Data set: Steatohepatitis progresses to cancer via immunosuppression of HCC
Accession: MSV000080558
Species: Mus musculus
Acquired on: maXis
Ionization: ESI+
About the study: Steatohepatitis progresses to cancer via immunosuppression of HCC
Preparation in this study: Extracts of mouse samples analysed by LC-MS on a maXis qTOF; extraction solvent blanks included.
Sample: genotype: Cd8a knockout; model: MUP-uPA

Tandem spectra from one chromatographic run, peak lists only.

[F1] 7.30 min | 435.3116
major [> 25 %]: 83.086 / 102.119 / 109.101 / 122.106 / 133.071 / 134.026 / 145.099 / 195.155 / 202.133 / 207.143 / 217.163 / 221.157 / 227.179 / 251.203 / 264.272 / 275.198 / 277.219 / 292.150 / 299.259 / 309.008 / 331.236 / 344.279 / 346.297 / 371.251 / 381.273 / 383.294 / 394.750 / 397.320 / 399.293 / 406.234 / 407.289 / 415.308 / 417.302 / 433.265 / 433.308 / 433.339.

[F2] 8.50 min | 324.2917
major [> 25 %]: 93.070 / 95.083 / 139.118 / 162.887 / 177.164 / 265.254 / 283.261 / 288.202 / 291.171 / 324.295. minor [≤ 25 %]: 86.093 / 99.119 / 107.088 / 112.990 / 120.091 / 121.101 / 127.147 / 131.995 / 141.168 / 163.950 / 217.192 / 237.129 / 272.150 / 278.222 / 279.243 / 282.170 / 284.262 / 289.204 / 290.289 / 290.861 / 299.693 / 307.234 / 316.146 / 322.193 / 322.293 / 322.326.

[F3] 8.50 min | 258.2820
major [> 25 %]: 258.279. minor [≤ 25 %]: 85.102 / 117.073 / 161.964 / 190.959 / 204.109 / 213.019 / 215.059 / 225.125 / 227.133 / 239.240 / 240.159 / 245.841 / 246.004 / 255.094 / 256.172.

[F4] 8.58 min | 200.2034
major [> 25 %]: 200.206. minor [≤ 25 %]: 179.126.

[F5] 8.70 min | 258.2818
major [> 25 %]: 258.284. minor [≤ 25 %]: 85.100 / 86.094 / 121.104 / 125.130 / 149.015 / 149.133 / 165.132 / 186.164 / 190.961 / 199.127 / 230.269 / 237.140 / 255.141.

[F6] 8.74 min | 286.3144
major [> 25 %]: 123.114 / 135.929 / 136.992 / 171.117 / 229.212 / 241.217 / 243.140 / 248.128 / 254.134 / 254.156 / 257.251 / 258.261 / 259.131 / 264.876 / 284.343. minor [≤ 25 %]: 127.155 / 154.943 / 172.994 / 269.094.

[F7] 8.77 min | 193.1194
major [> 25 %]: 81.068 / 105.068 / 119.086 / 127.115 / 131.002 / 133.066 / 134.105 / 135.044 / 155.971 / 163.147 / 165.995. minor [≤ 25 %]: 112.110 / 193.121.

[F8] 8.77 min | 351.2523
major [> 25 %]: 351.252. minor [≤ 25 %]: 91.053 / 96.088 / 97.103 / 109.100 / 137.136 / 139.116 / 161.142 / 184.077 / 185.078 / 189.076 / 190.162 / 211.115 / 227.044 / 242.248 / 252.205 / 261.223 / 264.270 / 267.085 / 276.198 / 278.098 / 293.208 / 294.175 / 303.689 / 311.194 / 312.184 / 330.211 / 333.280 / 334.118 / 334.223 / 345.235 / 348.747 / 349.244 / 349.318 / 349.361 / 349.744.

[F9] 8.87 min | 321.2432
major [> 25 %]: 167.100 / 207.179 / 273.174 / 275.216 / 305.242 / 319.223 / 319.262. minor [≤ 25 %]: 82.034 / 83.087 / 97.063 / 97.097 / 99.081 / 105.068 / 167.943 / 177.157 / 185.145 / 233.219 / 243.041 / 261.194 / 273.225 / 275.187 / 277.217 / 283.160 / 293.198 / 319.155 / 319.294 / 319.318.

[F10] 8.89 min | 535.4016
major [> 25 %]: 104.108 / 184.075 / 533.385. minor [≤ 25 %]: 81.068 / 86.095 / 115.055 / 119.084 / 125.001 / 127.027 / 129.065 / 149.099 / 177.126 / 185.073 / 195.138 / 213.132 / 221.232 / 230.207 / 258.112 / 355.322 / 357.792 / 393.337 / 411.333 / 499.376 / 515.389 / 517.378 / 519.392 / 532.378 / 533.297 / 535.402.

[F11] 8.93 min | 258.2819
major [> 25 %]: 258.282. minor [≤ 25 %]: 87.044 / 97.100 / 149.016 / 172.937 / 173.086 / 229.146 / 234.107 / 241.102 / 246.112.

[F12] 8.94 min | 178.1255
major [> 25 %]: 178.127. minor [≤ 25 %]: 119.051 / 135.092 / 154.988 / 155.167.

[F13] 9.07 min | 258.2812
major [> 25 %]: 258.282. minor [≤ 25 %]: 83.075 / 85.101 / 86.103 / 180.089 / 186.113 / 206.127 / 212.106 / 221.150 / 241.141 / 241.181 / 247.148 / 256.301.

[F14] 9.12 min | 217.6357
major [> 25 %]: 131.003 / 149.014 / 197.122 / 206.125. minor [≤ 25 %]: 81.068 / 95.086 / 100.996 / 112.993 / 113.999 / 119.002 / 167.023 / 189.166 / 206.066 / 215.130.

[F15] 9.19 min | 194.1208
major [> 25 %]: 194.121. minor [≤ 25 %]: 135.046 / 172.979.

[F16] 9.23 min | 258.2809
major [> 25 %]: 258.283. minor [≤ 25 %]: 95.087 / 131.004 / 149.010 / 195.134 / 197.114 / 197.831 / 199.915 / 206.125.

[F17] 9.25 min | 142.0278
major [> 25 %]: 142.028. minor [≤ 25 %]: 124.036.

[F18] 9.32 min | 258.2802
major [> 25 %]: 258.283. minor [≤ 25 %]: 132.005 / 145.104 / 205.159 / 212.136 / 231.139 / 237.141 / 241.185 / 256.267.

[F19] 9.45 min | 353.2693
major [> 25 %]: 353.268. minor [≤ 25 %]: 112.030 / 119.083 / 133.070 / 143.105 / 148.088 / 149.016 / 150.899 / 151.109 / 159.121 / 165.167 / 175.149 / 184.073 / 188.111 / 211.153 / 219.209 / 224.056 / 230.140 / 237.149 / 245.230 / 255.026 / 263.236 / 289.136 / 289.266 / 295.054 / 301.214 / 307.107 / 307.179 / 319.922 / 332.222 / 334.742 / 337.361 / 350.765 / 351.204 / 351.255 / 351.301.

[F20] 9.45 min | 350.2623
major [> 25 %]: 112.029 / 313.278 / 331.219 / 348.259 / 350.263. minor [≤ 25 %]: 83.083 / 93.019 / 95.081 / 97.100 / 121.036 / 123.123 / 137.068 / 140.069 / 149.017 / 165.163 / 193.129 / 223.049 / 231.142 / 239.237 / 240.212 / 249.177 / 257.243 / 276.164 / 281.089 / 283.248 / 287.337 / 295.192 / 304.148 / 313.204 / 314.204 / 317.192 / 323.121 / 331.286 / 331.666 / 332.288 / 334.308.

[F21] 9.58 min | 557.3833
major [> 25 %]: 557.382. minor [≤ 25 %]: 117.074 / 119.087 / 135.117 / 151.117 / 173.132 / 175.115 / 177.164 / 191.108 / 207.137 / 235.130 / 236.136 / 277.140 / 278.217 / 279.233 / 280.239 / 306.182 / 336.228 / 341.282 / 347.270 / 350.768 / 359.288 / 367.300 / 369.351 / 373.328 / 379.296 / 403.364 / 443.386 / 537.420 / 539.369 / 541.378 / 554.354 / 554.425 / 555.306 / 555.364 / 555.435.

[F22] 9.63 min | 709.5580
major [> 25 %]: 353.268 / 379.284. minor [≤ 25 %]: 184.076 / 354.272 / 380.286 / 706.593.

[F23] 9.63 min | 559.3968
major [> 25 %]: 557.380 / 559.397. minor [≤ 25 %]: 235.129 / 539.376 / 556.361 / 557.460.

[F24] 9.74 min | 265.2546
major [> 25 %]: 265.257. minor [≤ 25 %]: 81.068 / 83.085 / 85.067 / 85.100 / 95.083 / 110.109 / 111.115 / 121.097 / 122.108 / 123.879 / 135.120 / 138.121 / 139.110 / 149.130 / 151.151 / 162.989 / 165.167 / 178.026 / 181.196 / 191.170 / 220.164 / 244.149 / 244.181 / 247.250 / 249.249.

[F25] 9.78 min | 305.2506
major [> 25 %]: 305.252. minor [≤ 25 %]: 81.076 / 95.089 / 129.070 / 131.088 / 132.095 / 133.102 / 135.080 / 143.089 / 149.137 / 153.094 / 161.134 / 162.132 / 175.115 / 176.114 / 177.165 / 179.108 / 189.163 / 201.091 / 205.198 / 211.208 / 212.242 / 213.242 / 217.130 / 217.165 / 221.156 / 228.186 / 235.164 / 236.178 / 243.209 / 245.218 / 259.221 / 263.215 / 269.227 / 287.236 / 303.237.

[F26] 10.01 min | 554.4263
major [> 25 %]: 244.152 / 339.221 / 376.275 / 376.778 / 554.432. minor [≤ 25 %]: 83.078 / 95.086 / 131.004 / 163.152 / 171.106 / 219.203 / 223.050 / 265.253 / 279.233 / 340.294 / 357.234 / 358.245 / 375.302 / 377.248 / 377.279 / 396.792 / 410.749 / 413.254 / 437.346 / 503.387 / 517.387 / 518.397 / 519.406 / 535.411 / 536.402 / 537.440 / 551.341 / 551.400 / 552.336 / 552.399 / 552.451.

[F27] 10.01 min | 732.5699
major [> 25 %]: 379.284. minor [≤ 25 %]: 184.076 / 380.287.

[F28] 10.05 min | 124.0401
major [> 25 %]: 124.040. minor [≤ 25 %]: 96.044.

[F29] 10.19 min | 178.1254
major [> 25 %]: 178.125. minor [≤ 25 %]: 91.055 / 93.072 / 136.086 / 149.011.

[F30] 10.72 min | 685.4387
major [> 25 %]: 685.437. minor [≤ 25 %]: 86.100 / 119.090 / 158.104 / 184.075 / 215.142 / 223.127 / 256.147 / 270.184 / 279.240 / 284.147 / 291.139 / 358.045 / 361.280 / 384.142 / 404.347 / 432.364 / 440.206 / 495.272 / 508.362 / 552.334 / 553.335 / 611.358 / 611.695 / 612.031 / 617.344 / 617.678 / 618.009 / 623.098 / 664.466 / 665.464 / 682.473 / 682.545 / 683.064 / 683.489 / 683.567.

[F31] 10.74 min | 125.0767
major [> 25 %]: 125.075. minor [≤ 25 %]: 83.060 / 106.032 / 115.964.

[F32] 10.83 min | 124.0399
major [> 25 %]: 124.040. minor [≤ 25 %]: 106.029.

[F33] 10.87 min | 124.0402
major [> 25 %]: 124.040. minor [≤ 25 %]: 80.049.

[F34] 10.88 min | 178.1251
major [> 25 %]: 178.124. minor [≤ 25 %]: 119.051 / 150.104.

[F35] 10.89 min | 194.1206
major [> 25 %]: 194.120. minor [≤ 25 %]: 119.961 / 135.039 / 151.098.

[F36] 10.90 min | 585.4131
major [> 25 %]: 583.399 / 585.415. minor [≤ 25 %]: 119.086 / 121.084 / 140.024 / 145.074 / 149.138 / 159.122 / 181.088 / 191.108 / 207.105 / 241.183 / 255.199 / 264.093 / 267.191 / 291.194 / 316.208 / 323.250 / 329.248 / 337.274 / 345.246 / 351.301 / 398.977 / 409.399 / 475.331 / 477.399 / 547.423 / 568.498 / 569.415 / 582.380 / 582.454 / 582.491 / 582.696 / 583.345 / 583.469 / 583.543.

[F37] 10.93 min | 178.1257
major [> 25 %]: 178.124. minor [≤ 25 %]: 91.054 / 119.050 / 137.106 / 150.105.

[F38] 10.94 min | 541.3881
major [> 25 %]: 300.293 / 541.385. minor [≤ 25 %]: 149.131 / 176.987 / 180.118 / 185.101 / 193.125 / 208.109 / 219.143 / 223.156 / 237.189 / 247.121 / 252.271 / 262.155 / 265.272 / 270.282 / 275.164 / 277.220 / 282.282 / 284.295 / 290.189 / 295.237 / 301.295 / 368.328 / 459.362 / 503.407 / 520.414 / 521.412 / 522.428 / 523.376 / 538.404 / 538.596 / 539.285 / 539.370 / 539.444 / 539.596.

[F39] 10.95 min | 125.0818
major [> 25 %]: 115.969.

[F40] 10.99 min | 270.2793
major [> 25 %]: 270.283. minor [≤ 25 %]: 84.082 / 93.961 / 114.950 / 135.077 / 137.046 / 153.125 / 184.991 / 203.181 / 209.048 / 210.178 / 231.148 / 239.129 / 241.124 / 245.148 / 252.267 / 257.164.
